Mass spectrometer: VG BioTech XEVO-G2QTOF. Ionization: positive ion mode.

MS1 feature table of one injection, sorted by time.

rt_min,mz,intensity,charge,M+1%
6.01,543.224,1.2e2,-,-
6.02,467.242,5.6e2,-,-
6.02,381.141,3.8e2,-,-
6.02,521.287,3.4e2,-,-
6.02,551.232,3.1e2,-,-
6.02,213.162,2.7e2,-,-
6.04,533.229,5.5e2,-,-
6.04,317.177,4.5e2,-,-
6.04,1043.463,3.1e2,-,-
6.04,303.240,2.7e2,-,-
6.04,533.275,2.5e2,-,-
6.04,689.360,2.2e2,-,-
6.04,501.316,2.1e2,-,-
6.04,463.261,1.2e2,-,-
6.06,303.228,5.5e2,-,-
6.06,147.118,2.9e2,-,-
6.06,121.101,2.7e2,-,-
6.06,543.271,2.3e2,-,-
6.06,537.248,2.2e2,-,-
6.06,175.146,2.0e2,-,-
6.06,186.956,1.7e2,-,-
6.07,558.283,4.2e2,-,-
6.07,560.303,2.7e2,-,-
6.07,151.112,2.6e2,-,-
6.07,627.284,1.3e2,-,-
6.10,189.167,1.5e2,-,-
6.10,128.951,1.4e2,-,-
6.10,111.520,1.4e2,-,-
6.10,471.272,1.4e2,-,-
6.10,453.262,5.3e2,1,35
6.10,609.260,4.7e2,-,-
6.10,425.297,3.2e2,-,-
6.10,551.288,2.5e2,1,36
6.10,224.167,2.2e2,-,-
6.10,467.252,1.9e2,-,-
6.10,271.240,4.0e2,-,-
6.10,161.131,2.2e2,-,-
6.10,187.149,2.0e2,-,-
6.11,158.961,6.7e2,-,-
6.11,535.234,6.1e2,-,-
6.11,610.272,1.9e2,-,-
6.11,182.982,1.6e2,-,-
6.11,267.181,1.4e2,-,-
6.11,536.226,1.3e2,-,-
6.11,589.349,1.2e2,-,-
6.12,302.223,3.3e2,-,-
6.12,639.247,1.9e2,-,-
6.12,295.226,1.8e2,-,-
6.12,467.218,1.5e2,-,-
6.12,523.193,1.2e2,-,-
6.12,186.953,2.8e2,-,-
6.12,553.250,2.5e2,-,-
6.12,231.050,2.2e2,-,-
6.12,593.297,2.1e2,-,-
6.12,153.126,2.0e2,-,-
6.12,565.219,1.3e2,-,-
6.12,440.286,1.3e2,-,-
6.12,705.348,1.2e2,-,-
6.13,177.058,3.7e2,-,-
6.13,437.270,1.9e2,-,-
6.13,425.161,1.7e2,-,-
6.13,616.392,1.3e2,-,-
6.13,283.169,6.4e2,-,-
6.13,130.966,2.0e2,-,-
6.13,419.264,1.7e2,-,-
6.13,186.959,1.5e2,-,-
6.13,465.237,1.4e2,-,-
6.14,433.238,2.7e2,-,-
6.14,553.304,1.9e2,-,-
6.14,571.325,1.8e2,-,-
6.14,159.114,1.7e2,-,-
6.14,284.168,1.6e2,-,-
6.14,469.259,6.8e2,-,-
6.14,609.270,6.6e2,-,-
6.14,145.102,3.5e2,-,-
6.14,288.244,3.3e2,-,-
6.14,588.345,3.2e2,-,-
6.14,616.377,2.5e2,-,-
6.14,205.155,2.4e2,-,-
6.14,532.323,2.4e2,-,-
6.14,530.314,2.0e2,-,-
6.14,255.203,1.7e2,-,-
6.14,784.401,1.4e2,-,-
6.15,469.255,6.8e2,-,-
6.15,451.251,6.1e2,-,-
6.15,127.037,2.3e2,-,-
6.15,173.130,1.8e2,-,-
6.15,671.320,1.3e2,-,-
6.15,128.950,1.2e2,-,-
6.16,270.227,4.0e2,-,-
6.16,467.236,3.9e2,-,-
6.16,616.366,2.8e2,-,-
6.16,609.243,2.3e2,-,-
6.16,219.178,2.2e2,-,-
6.16,536.292,2.2e2,-,-
6.16,483.230,2.0e2,-,-
6.16,610.265,1.9e2,-,-
6.16,381.136,1.8e2,-,-
6.16,767.403,1.7e2,-,-
6.16,489.285,1.5e2,-,-
6.16,749.391,1.2e2,-,-
6.17,442.298,4.3e2,-,-
6.17,459.320,3.8e2,-,-
6.17,217.200,2.9e2,-,-
6.17,149.134,2.5e2,-,-
6.17,175.150,2.3e2,-,-
6.17,585.236,1.7e2,-,-
6.18,459.308,5.5e2,-,-
6.18,213.166,2.7e2,-,-
6.18,550.233,2.6e2,-,-
6.18,435.251,2.4e2,-,-
6.19,425.306,5.8e2,-,-
6.19,405.275,4.8e2,-,-
6.19,305.246,2.9e2,-,-
6.19,485.240,2.9e2,-,-
6.19,567.280,2.8e2,-,-
6.19,283.208,2.3e2,-,-
6.19,625.214,2.1e2,-,-
6.19,235.206,2.0e2,-,-
6.19,503.264,1.9e2,-,-
6.20,550.274,6.0e2,-,-
6.20,531.259,5.5e2,-,-
6.20,319.227,3.7e2,-,-
6.20,623.243,3.0e2,-,-
6.20,537.301,2.7e2,-,-
6.20,224.162,2.7e2,-,-
6.20,158.964,2.6e2,-,-
6.20,553.295,2.1e2,-,-
6.20,630.361,2.0e2,-,-
6.20,109.030,1.9e2,-,-
6.20,163.038,1.8e2,-,-
6.20,269.190,1.5e2,-,-
6.20,537.252,1.5e2,-,-
6.21,437.270,7.3e2,-,-
6.21,443.317,6.2e2,-,-
6.21,407.297,5.4e2,-,-
6.21,548.316,3.1e2,-,-
6.21,546.301,2.1e2,-,-
6.21,209.154,1.4e2,-,-
6.21,90.506,1.3e2,-,-
6.24,517.221,2.7e2,-,-
6.24,133.103,1.8e2,-,-
6.24,454.253,1.6e2,-,-
6.24,553.255,1.4e2,-,-
6.25,123.079,6.6e2,-,-
6.25,267.175,4.3e2,-,-
6.25,439.287,4.1e2,-,-
6.25,437.263,3.2e2,-,-
6.25,455.274,2.6e2,-,-
6.25,177.054,2.6e2,-,-
6.25,515.201,1.8e2,-,-
6.25,393.230,1.8e2,-,-
6.25,615.305,1.6e2,-,-
6.25,123.119,1.5e2,-,-
6.25,534.231,1.3e2,-,-
6.25,184.984,1.2e2,-,-
6.25,163.146,1.2e2,-,-
6.25,583.215,1.2e2,-,-
6.26,443.311,4.8e2,-,-
6.26,533.221,4.2e2,-,-
6.26,487.269,4.0e2,-,-
6.26,1057.530,3.5e2,-,-
6.26,467.243,3.1e2,-,-
6.26,1138.475,3.0e2,-,-
6.26,229.196,2.0e2,-,-
6.26,147.114,1.7e2,-,-
6.26,163.148,1.6e2,-,-
6.26,703.335,1.2e2,-,-
6.27,588.336,3.8e2,-,-
6.27,149.131,2.9e2,-,-
6.27,217.195,2.9e2,-,-
6.27,547.211,2.4e2,-,-
6.27,119.084,1.7e2,-,-
6.27,677.211,1.5e2,-,-
6.27,630.342,1.5e2,-,-
6.27,203.179,4.5e2,-,-
6.27,187.147,3.8e2,-,-
6.27,535.302,3.8e2,-,-
6.27,679.217,3.5e2,-,-
6.27,553.305,2.9e2,-,-
6.27,107.085,2.0e2,-,-
6.27,588.323,1.8e2,-,-
6.27,452.248,1.7e2,-,-
6.27,671.347,1.2e2,-,-
6.28,329.250,5.7e2,1,20
6.28,243.211,5.0e2,-,-
6.28,447.212,3.7e2,-,-
6.28,265.158,3.4e2,-,-
6.28,215.175,2.6e2,-,-
6.28,610.274,1.9e2,-,-
6.28,237.158,1.7e2,-,-
6.28,95.085,1.6e2,-,-
6.30,311.236,6.1e2,-,-
6.30,567.234,4.7e2,-,-
6.30,411.320,2.3e2,-,-
6.30,429.334,1.7e2,-,-
6.30,489.288,1.5e2,-,-
6.30,551.290,1.3e2,-,-
6.30,219.174,1.3e2,-,-
6.31,689.355,3.8e2,-,-
